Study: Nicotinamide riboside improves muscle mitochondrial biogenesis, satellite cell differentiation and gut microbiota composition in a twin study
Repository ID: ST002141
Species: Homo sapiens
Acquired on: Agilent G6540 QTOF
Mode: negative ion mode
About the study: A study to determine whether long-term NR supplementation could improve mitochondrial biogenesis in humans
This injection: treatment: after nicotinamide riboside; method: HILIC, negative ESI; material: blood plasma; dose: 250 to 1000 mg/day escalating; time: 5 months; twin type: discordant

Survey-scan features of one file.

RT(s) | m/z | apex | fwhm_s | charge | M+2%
73 | 540.331 | 1.6e4 | 4 | 1 | 5
73 | 608.318 | 2.9e3 | 4 | 1 | -
73 | 1035.661 | 1.5e3 | 2 | - | -
73 | 530.302 | 1.4e3 | 4 | - | -
75 | 612.331 | 3.5e3 | 3 | 1 | -
75 | 344.985 | 1.3e3 | 6 | - | -
75 | 588.331 | 5.9e3 | 3 | 1 | -
76 | 590.345 | 2.7e3 | 4 | - | -
76 | 636.348 | 1.8e3 | 4 | - | -
76 | 568.362 | 1.8e4 | 4 | 1 | 5
77 | 1089.709 | 2.9e3 | 2 | 1 | -
77 | 634.332 | 2.0e3 | 4 | - | -
78 | 566.347 | 2.5e4 | 4 | 1 | -
78 | 1087.691 | 2.2e3 | 3 | 1 | -
78 | 400.993 | 1.5e3 | 34 | - | -
78 | 554.346 | 1.4e3 | 3 | - | -
78 | 344.990 | 1.4e3 | 4 | - | -
78 | 556.315 | 1.3e3 | 4 | - | -
79 | 1085.677 | 2.3e3 | 2 | 1 | -
79 | 632.316 | 1.6e3 | 2 | - | -
79 | 466.992 | 1.4e3 | 7 | - | -
79 | 564.331 | 2.6e4 | 3 | 1 | -
79 | 1083.661 | 2.0e3 | 2 | - | -
79 | 341.001 | 1.4e3 | 17 | - | -
79 | 554.303 | 1.3e3 | 3 | - | -
81 | 1059.661 | 4.2e3 | 4 | 1 | 33
81 | 540.331 | 5.5e4 | 4 | 1 | 5
81 | 480.309 | 2.2e3 | 4 | - | -
81 | 376.989 | 1.5e3 | 29 | - | -
82 | 1035.662 | 7.5e3 | 4 | 1 | 17
82 | 1530.993 | 2.1e3 | 3 | 1 | -
82 | 530.302 | 1.6e3 | 7 | - | -
82 | 318.987 | 1.3e3 | 28 | - | -
83 | 608.319 | 3.1e3 | 7 | 1 | -
84 | 538.315 | 2.1e3 | 4 | - | -
84 | 584.356 | 4.2e3 | 4 | 1 | -
88 | 89.024 | 1.6e3 | 6 | - | -
88 | 350.992 | 1.6e3 | 26 | - | -
88 | 226.994 | 1.5e3 | 25 | - | -
90 | 574.251 | 1.6e3 | 3 | - | -
90 | 374.990 | 1.6e3 | 56 | - | -
90 | 316.991 | 1.3e3 | 33 | - | -
91 | 222.765 | 1.4e3 | 4 | - | -
95 | 357.056 | 5.7e3 | 2 | 1 | -
95 | 243.062 | 3.7e3 | 2 | - | -
95 | 333.094 | 2.7e3 | 3 | - | -
95 | 322.990 | 1.4e3 | 14 | - | -
95 | 289.068 | 2.2e3 | 3 | - | -
95 | 279.039 | 1.5e3 | 3 | - | -
97 | 372.992 | 1.4e3 | 9 | - | -
103 | 354.994 | 1.3e3 | 12 | - | -
109 | 524.279 | 6.2e3 | 3 | 1 | 17
109 | 318.988 | 1.3e3 | 23 | - | -
110 | 244.990 | 1.3e3 | 9 | - | -
111 | 500.277 | 3.2e3 | 4 | 1 | -
111 | 450.994 | 1.4e3 | 5 | - | -
111 | 228.038 | 1.9e3 | 18 | - | -
112 | 185.031 | 1.6e3 | 17 | - | -
114 | 244.986 | 1.7e3 | 4 | - | -
115 | 478.294 | 2.4e3 | 5 | 1 | -
118 | 344.986 | 1.3e3 | 23 | - | -
119 | 476.279 | 6.5e3 | 4 | 1 | -
119 | 263.104 | 2.1e3 | 4 | - | -
121 | 452.278 | 2.3e3 | 4 | 1 | -
122 | 294.987 | 1.4e3 | 19 | - | -
124 | 350.990 | 1.4e3 | 15 | - | -
125 | 318.985 | 1.5e3 | 11 | - | -
126 | 182.033 | 1.8e3 | 4 | - | -
130 | 324.992 | 1.5e3 | 29 | - | -
134 | 376.986 | 1.7e3 | 7 | - | -
135 | 294.984 | 1.4e3 | 13 | - | -
139 | 300.993 | 1.5e3 | 43 | - | -
139 | 314.991 | 1.5e3 | 26 | - | -
141 | 326.991 | 1.7e3 | 58 | - | -
142 | 318.985 | 1.3e3 | 3 | - | -
144 | 244.990 | 1.4e3 | 17 | - | -
144 | 376.986 | 1.3e3 | 6 | - | -
148 | 318.989 | 1.4e3 | 9 | - | -
150 | 537.001 | 1.4e3 | 7 | - | -
150 | 209.067 | 8.9e3 | 4 | 1 | -
150 | 199.038 | 2.6e3 | 5 | - | -
152 | 276.992 | 1.9e3 | 28 | - | -
154 | 268.987 | 1.9e3 | 57 | - | -
155 | 350.994 | 1.4e3 | 15 | - | -
159 | 228.038 | 1.9e3 | 16 | - | -
163 | 376.990 | 1.3e3 | 21 | - | -
177 | 374.991 | 1.4e3 | 53 | - | -
178 | 294.985 | 1.4e3 | 4 | - | -
180 | 248.962 | 1.5e3 | 22 | - | -
180 | 276.993 | 1.6e3 | 29 | - | -
181 | 376.989 | 1.3e3 | 21 | - | -
186 | 324.993 | 1.4e3 | 4 | - | -
188 | 244.987 | 1.5e3 | 10 | - | -
189 | 196.948 | 1.7e3 | 3 | - | -
191 | 380.844 | 2.7e3 | 6 | - | -
191 | 464.805 | 2.4e3 | 5 | - | -
191 | 632.728 | 2.2e3 | 5 | - | -
191 | 800.649 | 2.2e3 | 5 | 1 | 69
191 | 884.613 | 2.0e3 | 5 | 1 | 85
191 | 968.572 | 1.9e3 | 5 | 1 | 77
191 | 1054.532 | 1.6e3 | 4 | - | -
191 | 548.767 | 2.8e3 | 6 | - | -
191 | 1052.534 | 1.4e3 | 5 | 1 | -
191 | 718.687 | 1.4e3 | 5 | - | -
192 | 716.689 | 2.2e3 | 5 | - | -
192 | 1138.495 | 1.4e3 | 4 | - | -
192 | 550.765 | 1.3e3 | 5 | - | -
193 | 296.883 | 4.3e3 | 6 | - | -
193 | 212.922 | 1.8e3 | 6 | - | -
193 | 298.883 | 1.5e3 | 4 | - | -
193 | 128.960 | 2.5e4 | 6 | 1 | 7
195 | 118.931 | 1.7e3 | 3 | - | -
196 | 112.896 | 1.4e3 | 10 | - | -
196 | 1002.082 | 1.3e3 | 3 | - | -
197 | 108.902 | 6.6e3 | 4 | - | -
197 | 110.899 | 5.1e3 | 13 | - | -
197 | 1004.079 | 1.6e3 | 3 | - | -
197 | 1006.075 | 1.4e3 | 4 | - | -
202 | 955.973 | 1.6e3 | 13 | - | -
203 | 134.865 | 2.0e3 | 12 | - | -
203 | 132.868 | 1.6e3 | 9 | - | -
203 | 307.000 | 1.4e3 | 3 | - | -
203 | 1004.080 | 1.4e3 | 5 | - | -
204 | 332.698 | 1.5e3 | 13 | - | -
204 | 92.928 | 2.7e3 | 10 | - | -
204 | 302.990 | 1.6e3 | 25 | - | -
204 | 326.992 | 1.5e3 | 10 | - | -
205 | 350.993 | 1.4e3 | 28 | - | -
205 | 400.992 | 1.7e3 | 12 | - | -
205 | 334.994 | 1.3e3 | 12 | - | -
206 | 94.925 | 2.6e3 | 8 | - | -
214 | 314.991 | 1.4e3 | 45 | - | -
215 | 324.993 | 1.4e3 | 20 | - | -
216 | 408.993 | 1.5e3 | 68 | - | -
216 | 292.987 | 1.3e3 | 43 | - | -
222 | 244.988 | 1.5e3 | 11 | - | -
223 | 276.993 | 1.7e3 | 29 | - | -
224 | 243.063 | 3.0e3 | 4 | - | -
224 | 268.987 | 1.5e3 | 43 | - | -
226 | 374.991 | 1.4e3 | 42 | - | -
227 | 250.993 | 1.4e3 | 7 | - | -
230 | 326.990 | 1.5e3 | 25 | - | -
230 | 162.983 | 1.6e3 | 40 | - | -
235 | 264.993 | 2.1e3 | 59 | - | -
235 | 967.004 | 1.7e3 | 74 | - | -
237 | 144.992 | 2.0e3 | 17 | - | -
238 | 326.991 | 1.7e3 | 56 | - | -
239 | 322.992 | 1.4e3 | 12 | - | -
239 | 218.989 | 1.3e3 | 43 | - | -
241 | 394.986 | 1.4e3 | 17 | - | -
248 | 344.987 | 1.3e3 | 29 | - | -
248 | 400.993 | 1.3e3 | 34 | - | -
250 | 230.988 | 1.3e3 | 13 | - | -
252 | 376.990 | 1.4e3 | 46 | - | -
253 | 394.988 | 1.4e3 | 6 | - | -
254 | 244.987 | 1.9e3 | 31 | - | -
254 | 276.993 | 1.7e3 | 21 | - | -
260 | 344.986 | 1.4e3 | 13 | - | -
262 | 194.989 | 2.2e3 | 37 | - | -
262 | 244.987 | 1.8e3 | 18 | - | -
263 | 368.993 | 1.3e3 | 17 | - | -
264 | 294.983 | 1.6e3 | 6 | - | -
267 | 128.035 | 3.1e3 | 4 | - | -
271 | 294.987 | 1.5e3 | 24 | - | -
275 | 1064.810 | 2.1e3 | 10 | - | -
276 | 248.961 | 1.3e4 | 7 | 1 | -
276 | 180.973 | 6.8e3 | 7 | - | -
276 | 384.936 | 6.7e3 | 9 | 1 | -
277 | 112.986 | 5.0e4 | 7 | 1 | 1
277 | 316.949 | 9.3e3 | 8 | 1 | -
277 | 452.923 | 6.2e3 | 12 | - | -
280 | 520.911 | 5.4e3 | 13 | - | -
281 | 1132.797 | 1.7e3 | 9 | - | -
281 | 588.898 | 4.8e3 | 13 | - | -
281 | 656.885 | 3.3e3 | 12 | - | -
281 | 860.847 | 2.1e3 | 11 | - | -
281 | 996.822 | 2.0e3 | 10 | 1 | -
281 | 928.834 | 2.0e3 | 11 | - | -
281 | 1200.785 | 1.6e3 | 9 | 1 | -
282 | 792.860 | 2.7e3 | 12 | - | -
282 | 724.873 | 3.0e3 | 13 | 1 | -
293 | 294.985 | 1.4e3 | 17 | - | -
296 | 167.021 | 1.3e4 | 4 | 1 | -
296 | 335.049 | 9.3e3 | 2 | 1 | -
296 | 357.031 | 3.6e3 | 2 | 1 | -
296 | 281.012 | 1.9e3 | 2 | - | -
296 | 235.008 | 1.5e3 | 4 | - | -
296 | 400.994 | 1.5e3 | 4 | - | -
301 | 374.989 | 1.5e3 | 6 | - | -
301 | 248.961 | 5.8e3 | 7 | - | -
301 | 180.973 | 1.7e3 | 10 | - | -
307 | 326.991 | 1.6e3 | 39 | - | -
315 | 316.041 | 1.4e3 | 2 | - | -
315 | 294.988 | 1.5e3 | 13 | - | -
315 | 344.983 | 1.3e3 | 10 | - | -
316 | 194.989 | 2.2e3 | 37 | - | -
316 | 376.989 | 1.4e3 | 7 | - | -
316 | 113.989 | 1.4e3 | 18 | - | -
317 | 268.987 | 1.4e3 | 23 | - | -
318 | 244.987 | 2.3e3 | 33 | - | -
318 | 294.984 | 1.5e3 | 19 | - | -
319 | 112.986 | 4.9e4 | 20 | - | -
319 | 293.049 | 2.7e4 | 17 | 1 | 4
319 | 84.009 | 1.8e3 | 15 | - | -
320 | 215.033 | 1.6e4 | 19 | - | -
320 | 217.030 | 5.7e3 | 18 | - | -
320 | 408.994 | 1.4e3 | 24 | - | -
320 | 180.060 | 2.3e3 | 14 | - | -
321 | 225.062 | 1.3e4 | 17 | - | -
321 | 119.035 | 3.5e3 | 16 | - | -
321 | 161.046 | 3.3e3 | 13 | - | -
321 | 264.072 | 2.3e3 | 13 | - | -
322 | 113.024 | 1.8e3 | 15 | - | -
322 | 216.036 | 1.4e3 | 17 | - | -
323 | 300.993 | 1.4e3 | 14 | - | -
325 | 162.983 | 2.0e3 | 19 | - | -
325 | 276.993 | 1.8e3 | 18 | - | -
326 | 179.056 | 2.6e4 | 15 | - | -
326 | 367.106 | 4.2e3 | 14 | - | -
326 | 366.109 | 1.4e3 | 4 | - | -
326 | 89.024 | 4.9e3 | 15 | - | -
326 | 143.034 | 1.5e3 | 15 | - | -
327 | 144.992 | 2.3e3 | 21 | - | -
331 | 124.007 | 3.8e3 | 3 | - | -
337 | 316.948 | 1.9e3 | 3 | - | -
338 | 180.974 | 2.0e3 | 5 | - | -
338 | 452.924 | 1.4e3 | 4 | - | -
356 | 118.051 | 2.6e3 | 3 | - | -
356 | 186.039 | 1.4e3 | 2 | - | -
364 | 599.001 | 1.4e3 | 10 | - | -
364 | 170.991 | 2.3e3 | 6 | - | -
366 | 294.986 | 1.4e3 | 12 | - | -
374 | 326.991 | 1.4e3 | 31 | - | -
376 | 145.062 | 2.6e4 | 3 | 1 | -
376 | 313.113 | 4.3e3 | 3 | - | -
376 | 213.049 | 2.2e3 | 4 | - | -
376 | 187.942 | 1.9e3 | 17 | - | -
378 | 231.932 | 3.8e3 | 22 | - | -
379 | 276.993 | 1.7e3 | 42 | - | -
383 | 690.005 | 3.2e3 | 9 | - | -
384 | 691.012 | 6.5e3 | 7 | 1 | -
384 | 1037.020 | 4.2e3 | 6 | 1 | -
384 | 1036.014 | 2.3e3 | 7 | - | -
384 | 1059.003 | 1.8e3 | 10 | 1 | -
384 | 1035.014 | 1.4e3 | 7 | - | -
386 | 689.003 | 2.1e3 | 7 | - | -
386 | 342.000 | 2.3e3 | 8 | - | -
388 | 138.985 | 4.2e3 | 10 | - | -
389 | 366.988 | 1.9e3 | 18 | - | -
391 | 174.089 | 1.6e3 | 2 | - | -
407 | 326.990 | 1.5e3 | 22 | - | -
417 | 154.062 | 4.4e3 | 4 | - | -
417 | 294.985 | 1.4e3 | 6 | - | -
427 | 173.105 | 2.2e3 | 2 | - | -
434 | 326.990 | 1.3e3 | 24 | - | -
454 | 158.979 | 2.3e3 | 4 | - | -
459 | 347.003 | 2.5e3 | 4 | - | -
475 | 216.909 | 2.7e3 | 4 | - | -
475 | 336.858 | 1.5e3 | 3 | - | -
475 | 194.928 | 2.7e4 | 3 | - | -
475 | 96.960 | 7.8e3 | 4 | - | -
486 | 538.831 | 1.5e3 | 6 | - | -
486 | 174.956 | 3.6e3 | 10 | - | -
487 | 304.914 | 3.3e3 | 6 | - | -
487 | 434.872 | 2.3e3 | 5 | - | -
544 | 264.993 | 1.4e3 | 50 | - | -
549 | 326.991 | 1.3e3 | 43 | - | -
567 | 967.004 | 1.6e3 | 57 | 1 | -
585 | 376.990 | 1.3e3 | 17 | - | -
639 | 102.976 | 1.4e3 | 20 | - | -
640 | 244.987 | 1.7e3 | 36 | - | -
642 | 944.943 | 2.4e3 | 5 | - | -
645 | 994.939 | 2.1e3 | 6 | 1 | -
650 | 326.990 | 1.4e3 | 75 | - | -
658 | 376.989 | 1.6e3 | 19 | - | -
661 | 391.001 | 1.5e3 | 13 | - | -
661 | 547.002 | 1.9e3 | 9 | - | -
662 | 967.004 | 2.1e3 | 48 | - | -
663 | 356.992 | 1.4e3 | 13 | - | -
663 | 314.989 | 1.7e3 | 9 | - | -
663 | 581.000 | 1.4e3 | 84 | - | -
664 | 344.989 | 1.4e3 | 34 | - | -
664 | 661.001 | 1.4e3 | 36 | - | -
665 | 318.985 | 1.7e3 | 17 | - | -
665 | 400.992 | 1.6e3 | 10 | - | -
665 | 250.993 | 1.5e3 | 17 | - | -
666 | 473.000 | 1.5e3 | 21 | - | -
666 | 408.994 | 1.7e3 | 26 | - | -
666 | 368.993 | 1.3e3 | 10 | - | -
667 | 268.987 | 1.8e3 | 68 | - | -
667 | 342.993 | 1.4e3 | 24 | - | -
667 | 396.994 | 1.4e3 | 22 | - | -
669 | 426.986 | 1.4e3 | 7 | - | -
669 | 388.994 | 1.5e3 | 24 | - | -
669 | 424.992 | 1.4e3 | 55 | - | -
670 | 637.001 | 1.4e3 | 23 | - | -
670 | 354.992 | 1.3e3 | 38 | - | -
670 | 513.000 | 1.8e3 | 28 | - | -
671 | 318.988 | 1.6e3 | 54 | - | -
671 | 180.990 | 1.5e3 | 18 | - | -
671 | 376.993 | 1.3e3 | 4 | - | -
672 | 322.994 | 1.5e3 | 24 | - | -
673 | 350.992 | 1.8e3 | 25 | - | -
674 | 294.989 | 1.3e3 | 4 | - | -
674 | 368.989 | 1.5e3 | 31 | - | -
675 | 230.988 | 1.4e3 | 29 | - | -
675 | 615.000 | 1.4e3 | 70 | - | -
675 | 731.004 | 1.4e3 | 17 | - | -
676 | 226.994 | 1.4e3 | 30 | - | -
676 | 386.993 | 1.3e3 | 46 | - | -
677 | 434.994 | 1.5e3 | 28 | - | -
678 | 505.001 | 1.6e3 | 57 | - | -
679 | 689.001 | 1.4e3 | 24 | - | -
683 | 707.003 | 1.3e3 | 12 | - | -
683 | 555.000 | 1.4e3 | 46 | - | -
684 | 341.000 | 1.5e3 | 31 | - | -
684 | 635.001 | 1.3e3 | 25 | - | -
686 | 421.002 | 1.4e3 | 9 | - | -
686 | 286.989 | 1.4e3 | 6 | - | -
686 | 392.991 | 1.4e3 | 43 | - | -
686 | 631.002 | 1.3e3 | 43 | - | -
686 | 597.005 | 1.4e3 | 12 | - | -
687 | 350.992 | 1.7e3 | 18 | - | -
688 | 537.004 | 1.4e3 | 27 | - | -
688 | 437.001 | 1.3e3 | 6 | - | -
689 | 394.988 | 1.4e3 | 11 | - | -
691 | 617.001 | 1.4e3 | 62 | - | -
692 | 633.000 | 1.4e3 | 10 | - | -
693 | 324.994 | 1.6e3 | 46 | - | -
694 | 316.990 | 1.6e3 | 36 | - | -
694 | 455.001 | 1.5e3 | 13 | - | -
694 | 587.001 | 1.4e3 | 31 | - | -
694 | 597.001 | 1.4e3 | 6 | - | -
696 | 569.000 | 1.4e3 | 39 | - | -
696 | 488.994 | 1.4e3 | 56 | - | -
696 | 483.000 | 1.3e3 | 6 | - | -
697 | 647.001 | 1.4e3 | 90 | - | -
697 | 473.001 | 1.3e3 | 6 | - | -
699 | 470.993 | 1.6e3 | 13 | - | -
699 | 344.985 | 1.6e3 | 11 | - | -
700 | 394.990 | 1.4e3 | 12 | - | -
701 | 681.003 | 1.4e3 | 33 | - | -
702 | 607.000 | 1.3e3 | 68 | - | -
702 | 368.993 | 1.4e3 | 11 | - | -
702 | 777.005 | 1.3e3 | 28 | - | -
703 | 547.001 | 1.4e3 | 18 | - | -
703 | 456.993 | 1.5e3 | 32 | - | -
703 | 334.991 | 1.4e3 | 28 | - | -
704 | 344.989 | 1.7e3 | 4 | - | -
704 | 468.993 | 1.4e3 | 32 | - | -
705 | 226.994 | 1.6e3 | 27 | - | -
705 | 623.000 | 1.3e3 | 29 | - | -
708 | 629.000 | 1.5e3 | 60 | - | -
708 | 356.994 | 1.7e3 | 32 | - | -
708 | 338.993 | 1.5e3 | 7 | - | -
709 | 523.000 | 1.7e3 | 15 | - | -
709 | 294.986 | 1.7e3 | 18 | - | -
709 | 621.001 | 1.4e3 | 23 | - | -
709 | 510.993 | 1.4e3 | 10 | - | -
709 | 625.001 | 1.4e3 | 23 | - | -
709 | 588.994 | 1.3e3 | 24 | - | -
710 | 458.992 | 1.6e3 | 65 | - | -
711 | 561.000 | 1.3e3 | 29 | - | -
713 | 336.991 | 1.4e3 | 52 | - | -
713 | 352.992 | 1.7e3 | 23 | - | -
713 | 396.992 | 1.6e3 | 35 | - | -
714 | 314.991 | 1.8e3 | 62 | - | -
716 | 513.001 | 1.5e3 | 5 | - | -
716 | 426.989 | 1.4e3 | 30 | - | -
716 | 259.000 | 1.3e3 | 11 | - | -
718 | 374.991 | 2.1e3 | 31 | - | -
718 | 400.993 | 1.7e3 | 51 | - | -
719 | 300.993 | 1.6e3 | 73 | - | -
719 | 230.989 | 1.5e3 | 9 | - | -
719 | 725.003 | 1.3e3 | 68 | - | -
719 | 262.993 | 1.3e3 | 49 | - | -
722 | 622.994 | 1.5e3 | 5 | - | -
722 | 334.994 | 1.4e3 | 23 | - | -
724 | 256.988 | 1.4e3 | 29 | - | -
724 | 420.994 | 1.3e3 | 27 | - | -
725 | 603.004 | 1.5e3 | 13 | - | -
726 | 631.006 | 1.3e3 | 6 | - | -
727 | 645.005 | 1.4e3 | 20 | - | -
728 | 396.991 | 1.6e3 | 13 | - | -
729 | 374.991 | 1.8e3 | 25 | - | -
729 | 324.991 | 1.6e3 | 6 | - | -
729 | 500.993 | 1.6e3 | 29 | - | -
729 | 342.990 | 1.3e3 | 21 | - | -
730 | 677.003 | 1.4e3 | 48 | - | -
730 | 681.000 | 1.3e3 | 36 | - | -
731 | 450.993 | 1.5e3 | 41 | - | -
732 | 372.994 | 1.7e3 | 23 | - | -
732 | 416.993 | 1.5e3 | 6 | - | -
732 | 665.001 | 1.3e3 | 52 | - | -
734 | 457.000 | 1.3e3 | 6 | - | -
736 | 294.986 | 1.8e3 | 23 | - | -
736 | 653.001 | 1.4e3 | 84 | - | -
738 | 392.992 | 1.3e3 | 12 | - | -
740 | 396.994 | 1.4e3 | 11 | - | -
740 | 452.992 | 1.3e3 | 6 | - | -
740 | 394.988 | 1.3e3 | 15 | - | -
741 | 689.006 | 1.3e3 | 6 | - | -
743 | 391.000 | 1.6e3 | 4 | - | -
743 | 318.989 | 1.6e3 | 6 | - | -
745 | 314.993 | 1.3e3 | 6 | - | -
